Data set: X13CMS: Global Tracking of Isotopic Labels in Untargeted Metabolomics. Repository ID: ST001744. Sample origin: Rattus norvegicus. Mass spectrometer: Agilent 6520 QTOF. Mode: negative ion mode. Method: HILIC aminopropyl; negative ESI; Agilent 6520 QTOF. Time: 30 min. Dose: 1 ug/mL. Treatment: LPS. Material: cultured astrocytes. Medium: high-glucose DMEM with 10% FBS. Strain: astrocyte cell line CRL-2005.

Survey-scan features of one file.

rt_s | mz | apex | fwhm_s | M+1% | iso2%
276 | 230.997 | 4.3e3 | 13 | - | -
276 | 747.508 | 3.5e3 | 23 | - | -
277 | 188.937 | 5.5e3 | 158 | - | -
279 | 223.077 | 5.1e3 | 33 | - | -
279 | 297.272 | 3.3e3 | 30 | - | -
279 | 242.050 | 3.1e3 | 37 | - | -
279 | 297.274 | 3.1e3 | 21 | - | -
280 | 229.050 | 7.9e3 | 18 | - | -
280 | 176.982 | 6.0e3 | 164 | - | -
281 | 194.056 | 3.2e3 | 73 | - | -
282 | 313.164 | 3.1e3 | 22 | - | -
283 | 286.100 | 5.6e3 | 258 | - | -
283 | 145.032 | 2.3e3 | 8 | - | -
285 | 327.227 | 4.7e3 | 25 | - | -
285 | 248.063 | 2.8e3 | 41 | - | -
286 | 269.048 | 3.5e3 | 59 | - | -
287 | 307.260 | 5.6e3 | 32 | - | -
289 | 255.027 | 4.2e3 | 43 | - | -
289 | 295.132 | 2.4e3 | 23 | - | -
290 | 178.965 | 2.7e3 | 39 | - | -
291 | 226.081 | 4.4e3 | 38 | - | -
292 | 156.952 | 3.0e3 | 161 | - | -
292 | 980.006 | 2.2e3 | 144 | - | -
293 | 156.998 | 6.0e3 | 133 | - | -
293 | 329.253 | 3.2e3 | 29 | - | -
294 | 405.315 | 4.2e3 | 30 | - | -
295 | 509.344 | 5.5e3 | 34 | - | -
295 | 295.259 | 3.8e3 | 31 | - | -
297 | 381.246 | 4.2e3 | 32 | - | -
297 | 298.152 | 3.8e3 | 15 | - | -
299 | 365.261 | 8.1e3 | 34 | 28 | -
299 | 367.242 | 4.7e3 | 30 | - | -
299 | 495.329 | 4.4e3 | 31 | - | -
299 | 107.048 | 3.1e3 | 13 | - | -
299 | 323.252 | 2.2e3 | 32 | - | -
300 | 568.531 | 5.0e3 | 22 | - | -
300 | 401.229 | 3.0e3 | 30 | - | -
303 | 174.965 | 2.8e3 | 12 | - | -
303 | 234.075 | 2.5e3 | 8 | - | -
304 | 203.000 | 4.0e3 | 33 | - | -
